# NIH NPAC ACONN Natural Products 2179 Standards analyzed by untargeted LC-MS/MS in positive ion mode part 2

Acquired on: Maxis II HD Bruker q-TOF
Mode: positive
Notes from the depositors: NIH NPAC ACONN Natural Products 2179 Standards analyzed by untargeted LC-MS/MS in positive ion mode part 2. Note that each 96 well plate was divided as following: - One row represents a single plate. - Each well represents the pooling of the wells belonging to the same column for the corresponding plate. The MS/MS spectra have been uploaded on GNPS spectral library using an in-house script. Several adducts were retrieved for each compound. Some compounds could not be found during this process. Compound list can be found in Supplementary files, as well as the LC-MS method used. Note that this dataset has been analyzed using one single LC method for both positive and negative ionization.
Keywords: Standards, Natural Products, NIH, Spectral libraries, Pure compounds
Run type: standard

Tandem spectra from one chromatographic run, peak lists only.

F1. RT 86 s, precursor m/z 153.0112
main peaks (above 20% of base peak): m/z 78.9956, 97.0078, 140.9802, 141.0166
other peaks (below 20%): m/z 78.0134, 79.0195, 88.9331, 88.9918, 90.9501, 96.9853, 99.0126, 100.0073, 101.0189, 104.9594, 104.9955, 106.9727, 106.9925, 108.9639, 108.9898, 109.0146, 110.0194, 114.0058, 116.9653, 122.9708, 123.0104, 123.9794, 126.9914, 138.9547, 139.0007, 141.9859, 143.9676

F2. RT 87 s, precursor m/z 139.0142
main peaks (above 20% of base peak): m/z 97.0068
other peaks (below 20%): m/z 76.9624, 78.9929, 79.0223, 88.9891, 90.9793, 95.0082, 96.9741, 99.0004, 101.0072, 101.9903, 104.9586, 108.0119, 109.0140, 116.9656, 117.0009, 118.0167, 122.9576, 122.9703, 123.9754, 125.8947

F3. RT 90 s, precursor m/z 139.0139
main peaks (above 20% of base peak): m/z 78.9979, 97.0074
other peaks (below 20%): m/z 76.9630, 79.0195, 86.9946, 88.9908, 90.9728, 95.0026, 99.0085, 109.0149, 116.9676, 118.0138, 122.9710, 123.0057, 123.9744, 124.9488, 124.9843, 125.9537

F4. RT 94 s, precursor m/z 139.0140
main peaks (above 20% of base peak): m/z 78.9980, 79.0209, 97.0076, 99.0061
other peaks (below 20%): m/z 78.9749, 86.9917, 88.9961, 90.9818, 95.0109, 95.9987, 97.9966, 116.9664, 116.9915, 117.0212, 124.9617, 125.9735, 127.9524, 129.9616, 136.9761

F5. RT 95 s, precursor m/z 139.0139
main peaks (above 20% of base peak): m/z 78.9958, 86.9931, 97.0083, 118.0191
other peaks (below 20%): m/z 79.0206, 80.9453, 88.9934, 90.9691, 96.0012, 96.0602, 97.0788, 97.9986, 99.0071, 100.9975, 105.0138, 108.9891, 109.0106, 110.0006, 115.0152, 116.9628, 120.9888, 122.9678, 124.9653, 127.9736

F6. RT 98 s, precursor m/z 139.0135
main peaks (above 20% of base peak): m/z 79.0219, 97.0078
other peaks (below 20%): m/z 77.9885, 78.9952, 80.0161, 80.9463, 86.0019, 86.9950, 88.9909, 90.9833, 92.9843, 95.0110, 95.9916, 96.8978, 99.0059, 102.0133, 105.9685, 116.9672, 117.0186, 118.0150, 122.9658, 124.9666, 124.9883, 125.9697, 137.0215

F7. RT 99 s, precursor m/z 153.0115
main peaks (above 20% of base peak): m/z 78.9975, 97.0068, 101.0129, 140.9794, 141.0168
other peaks (below 20%): m/z 79.0205, 79.0912, 88.9884, 90.9469, 90.9837, 92.0405, 97.9605, 101.0926, 104.9612, 104.9940, 105.0142, 105.9150, 105.9669, 108.9874, 110.0157, 115.0207, 120.9875, 122.9680, 123.0075, 126.9758, 132.9397, 141.9627, 141.9916, 143.9679

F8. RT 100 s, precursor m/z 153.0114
main peaks (above 20% of base peak): m/z 97.0079, 140.9803, 141.9872
other peaks (below 20%): m/z 72.9342, 74.9293, 78.9979, 79.0160, 87.9030, 88.9474, 88.9935, 89.9025, 90.9784, 101.0126, 104.9972, 108.9881, 109.0099, 110.0162, 115.0200, 118.0124, 119.0124, 119.9558, 120.9432, 121.9963, 122.9674, 123.0095, 132.0162, 137.0174, 137.9334, 137.9883, 139.0000, 141.0167, 142.9782, 143.0129, 150.9490

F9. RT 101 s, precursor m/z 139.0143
main peaks (above 20% of base peak): m/z 78.9956, 97.0069
other peaks (below 20%): m/z 78.9821, 80.8689, 88.0003, 89.0325, 90.9999, 93.9653, 94.9751, 95.0096, 96.0038, 97.9952, 99.0065, 104.9603, 105.0309, 106.9788, 108.9865, 109.0137, 110.0137, 115.0177, 116.9706, 118.0024, 119.0143, 122.9602, 124.9613, 136.9718

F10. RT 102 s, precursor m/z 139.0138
main peaks (above 20% of base peak): m/z 97.0079, 118.0165
other peaks (below 20%): m/z 78.9986, 79.0188, 79.0532, 86.9931, 88.9787, 90.9793, 92.0332, 92.9838, 95.9981, 96.0463, 101.9969, 103.9817, 104.0153, 104.9580, 105.9676, 106.9981, 109.0100, 109.1043, 110.0097, 118.9851, 119.9707, 122.9706, 123.9686, 124.9645, 125.9717, 127.0050

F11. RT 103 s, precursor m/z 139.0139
main peaks (above 20% of base peak): m/z 78.9966, 88.9919, 96.0012, 97.0057
other peaks (below 20%): m/z 70.0047, 74.9791, 77.9860, 79.0227, 80.9912, 86.0045, 88.9641, 95.0136, 99.0028, 106.9755, 109.9785, 112.0386, 118.0143, 123.0081, 123.9725, 123.9891, 125.9552, 135.9551

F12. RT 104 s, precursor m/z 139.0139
main peaks (above 20% of base peak): m/z 78.9969, 95.0057, 97.0073, 99.0037
other peaks (below 20%): m/z 79.0515, 80.9598, 86.9936, 88.9916, 90.9820, 91.9848, 98.9898, 100.9700, 104.0152, 104.9637, 105.9678, 110.0048, 115.9733, 120.9640, 120.9886, 122.9692, 124.9842, 127.0035, 127.9755

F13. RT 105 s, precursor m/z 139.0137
main peaks (above 20% of base peak): m/z 97.0085
other peaks (below 20%): m/z 78.9955, 79.0193, 80.9927, 86.0045, 88.0019, 88.9897, 90.9729, 91.9786, 92.9742, 96.0025, 96.0420, 101.0025, 102.9935, 104.0167, 106.9509, 106.9780, 109.0099, 116.0038, 118.0175, 118.9418, 122.9701, 123.0141, 123.9771, 125.9603

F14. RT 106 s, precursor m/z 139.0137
main peaks (above 20% of base peak): m/z 78.9970, 79.0218, 86.9934, 88.9924, 97.0070, 101.9960
other peaks (below 20%): m/z 77.9869, 80.9438, 80.9821, 87.9896, 104.0174, 104.9603, 117.0094, 124.9663, 126.9987, 134.9775, 136.9509

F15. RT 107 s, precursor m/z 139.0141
main peaks (above 20% of base peak): m/z 78.9971, 97.0074, 99.0061
other peaks (below 20%): m/z 72.9359, 78.9768, 86.0045, 86.9915, 94.9887, 95.9980, 96.0400, 98.9572, 104.0142, 104.9579, 106.9759, 109.0129, 110.0029, 115.0205, 118.0164, 122.9685, 125.9514

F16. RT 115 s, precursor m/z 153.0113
main peaks (above 20% of base peak): m/z 78.9958, 97.0073, 101.0134, 104.9963, 140.9802, 141.0149
other peaks (below 20%): m/z 72.9375, 74.9053, 88.9523, 88.9762, 90.9490, 90.9804, 94.0778, 95.8928, 100.9424, 103.9175, 105.9679, 108.9678, 109.0766, 110.0235, 110.9961, 111.9909, 115.9199, 116.9702, 118.0160, 118.9897, 123.0042, 123.9766, 132.0143, 132.9570, 135.0667, 138.0355, 138.9392, 139.0032, 141.9889, 143.0021

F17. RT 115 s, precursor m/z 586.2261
main peaks (above 20% of base peak): m/z 465.1509, 524.2231, 568.2164
other peaks (below 20%): m/z 127.0326, 237.0921, 239.0723, 247.1095, 251.1068, 253.0824, 255.1030, 261.0958, 275.0993, 277.1152, 278.0932, 279.0988, 293.1188, 294.1198, 297.1114, 303.0964, 321.1021, 339.1175, 386.1694, 405.1305, 465.1056, 466.1539, 481.1418, 483.1517, 484.1681, 525.2236, 526.2415, 542.2334, 569.2112

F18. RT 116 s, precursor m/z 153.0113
main peaks (above 20% of base peak): m/z 78.9957, 97.0082, 140.9790, 141.0148
other peaks (below 20%): m/z 78.9835, 79.0169, 87.9038, 88.9818, 90.9807, 98.9479, 100.0041, 101.0120, 102.9435, 104.9592, 104.9964, 106.9740, 107.0088, 108.9897, 110.9841, 122.9715, 123.0100, 128.9731, 139.0009, 141.9891, 142.9956, 150.9638

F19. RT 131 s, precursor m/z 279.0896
main peaks (above 20% of base peak): m/z 120.0809, 189.0546, 217.0506
other peaks (below 20%): m/z 72.0471, 76.0488, 86.0933, 88.9931, 105.0720, 116.9836, 121.1028, 132.1054, 134.9863, 135.0350, 152.0558, 161.0601, 162.0598, 162.9771, 171.0410, 174.0880, 177.0226, 190.0577, 194.9884, 201.0515, 203.0373, 215.0757, 223.0236, 232.0404, 237.0272, 261.0758

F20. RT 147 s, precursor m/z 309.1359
main peaks (above 20% of base peak): m/z 74.9298, 81.0691, 111.0452, 121.0287, 123.0425, 152.9437, 163.0461, 165.0553, 167.0328, 169.0539, 170.9544, 175.0392, 188.9679, 190.0662, 193.0481, 195.0268, 203.1067, 245.1136, 246.1224, 248.9706, 291.1231
other peaks (below 20%): m/z 76.9266, 106.0348, 113.9834, 133.0696, 134.0508, 145.0516, 177.0513, 186.0436, 215.0678, 223.0443, 239.0653, 273.1123, 279.0634, 283.0975, 291.0999

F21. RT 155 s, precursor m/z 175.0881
main peaks (above 20% of base peak): m/z 86.0037, 95.0096, 104.0145, 116.0048
other peaks (below 20%): m/z 86.0597, 86.9958, 89.0383, 90.0324, 91.0553, 95.0947, 95.9993, 100.9834, 105.0063, 107.0041, 116.0505, 117.0565, 118.0646, 119.0651, 125.0111, 136.9985, 142.0531, 144.0430, 155.0616

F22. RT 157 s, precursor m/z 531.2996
main peaks (above 20% of base peak): m/z 105.0704, 111.0807, 123.0811, 133.1013, 135.0809, 139.0764, 145.1018, 165.0916, 171.1160, 173.0959, 183.1146, 309.1848, 327.1955, 355.1920, 373.2010, 401.1983, 419.2100, 513.2896, 531.2979
other peaks (below 20%): m/z 107.0860, 137.0967, 147.1165, 157.1022, 161.0995, 163.0749, 175.1118, 179.1081, 211.1483, 223.1508, 225.1255, 225.1636, 242.1670, 295.1693, 313.1805, 337.1803, 467.2787

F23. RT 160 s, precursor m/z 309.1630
main peaks (above 20% of base peak): m/z 196.0765, 210.0927, 226.1229
other peaks (below 20%): m/z 74.9304, 120.0468, 120.9473, 158.0539, 159.0688, 168.0796, 170.9560, 172.0655, 183.0684, 184.0769, 185.0823, 188.9656, 189.0157, 197.0764, 198.0922, 207.0304, 211.0982, 227.1257, 230.9605, 248.9686

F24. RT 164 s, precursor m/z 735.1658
main peaks (above 20% of base peak): m/z 285.0840, 379.0764
other peaks (below 20%): m/z 286.0862, 303.0950, 332.0779, 380.0787, 381.0726, 397.0880

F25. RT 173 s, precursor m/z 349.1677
main peaks (above 20% of base peak): m/z 123.0776, 251.0220, 269.0308, 303.0876, 319.1004, 321.1044, 339.1143, 347.0829
other peaks (below 20%): m/z 81.0645, 95.0877, 105.0725, 116.0694, 121.1058, 127.1301, 161.0552, 164.1219, 177.0485, 181.0489, 189.0539, 193.0486, 205.0490, 207.1217, 217.0350, 223.0290, 233.0066, 241.0056, 252.0241, 265.0345, 266.0368, 267.0331, 273.1128, 278.1262, 283.0497, 285.0520, 285.0775, 340.1179

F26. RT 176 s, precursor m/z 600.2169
main peaks (above 20% of base peak): m/z 95.0862, 123.0799, 303.0898, 311.0914, 313.1053, 319.1004, 321.1026, 339.1113, 347.0800, 365.0911, 455.1565, 455.6591
other peaks (below 20%): m/z 177.0558, 193.0506, 205.0471, 233.0174, 273.1157, 285.0750, 291.1237, 304.0919, 311.0550, 313.0648, 328.1067, 329.0714, 331.1190, 337.0991, 339.0667, 340.1104, 348.0884, 366.0967, 383.1010, 456.1607, 464.6602, 471.1321, 497.1116, 515.1301

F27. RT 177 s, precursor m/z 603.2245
main peaks (above 20% of base peak): m/z 291.1229, 313.1049
other peaks (below 20%): m/z 95.0862, 123.0468, 123.0809, 167.0316, 168.0417, 169.0497, 177.0521, 189.0532, 193.0500, 195.0228, 199.0798, 199.1146, 219.0615, 273.1108, 292.1206, 314.1102, 331.1119, 332.1157, 471.2408, 544.2172

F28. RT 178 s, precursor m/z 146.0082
main peaks (above 20% of base peak): m/z 86.9943, 95.0103, 95.9979, 104.0152, 116.0056, 129.0077
other peaks (below 20%): m/z 81.1149, 89.9064, 97.0056, 98.0100, 99.0031, 102.9510, 120.9655

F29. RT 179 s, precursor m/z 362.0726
main peaks (above 20% of base peak): m/z 191.0403, 270.0738, 274.0494, 302.0468, 344.0598, 362.0725
other peaks (below 20%): m/z 155.0803, 172.1156, 177.0557, 190.9979, 199.0357, 199.0554, 203.0385, 212.0706, 213.0771, 226.0641, 227.0348, 227.0533, 233.0433, 238.9562, 243.0806, 251.0523, 255.0459, 269.0682, 271.0435, 271.0808, 277.2104, 278.1605, 294.1567, 298.0651, 299.0612, 303.1192, 312.0178, 312.2021, 344.0190, 345.0550

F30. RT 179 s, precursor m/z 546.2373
main peaks (above 20% of base peak): m/z 528.2261, 546.2360
other peaks (below 20%): m/z 212.0367, 230.0486, 262.0703, 274.0707, 275.0733, 276.0876, 288.0916, 316.0858, 342.0978, 343.1043, 344.0764, 366.1373, 372.1844, 373.1880, 374.1300, 382.1696, 398.1933, 400.1773, 401.1777, 402.1181, 416.2061, 426.1978, 428.1730, 429.1758, 440.2105, 468.2104, 470.1795, 471.1824, 486.2141, 488.1931, 489.1890, 500.2371, 529.2307, 530.2390
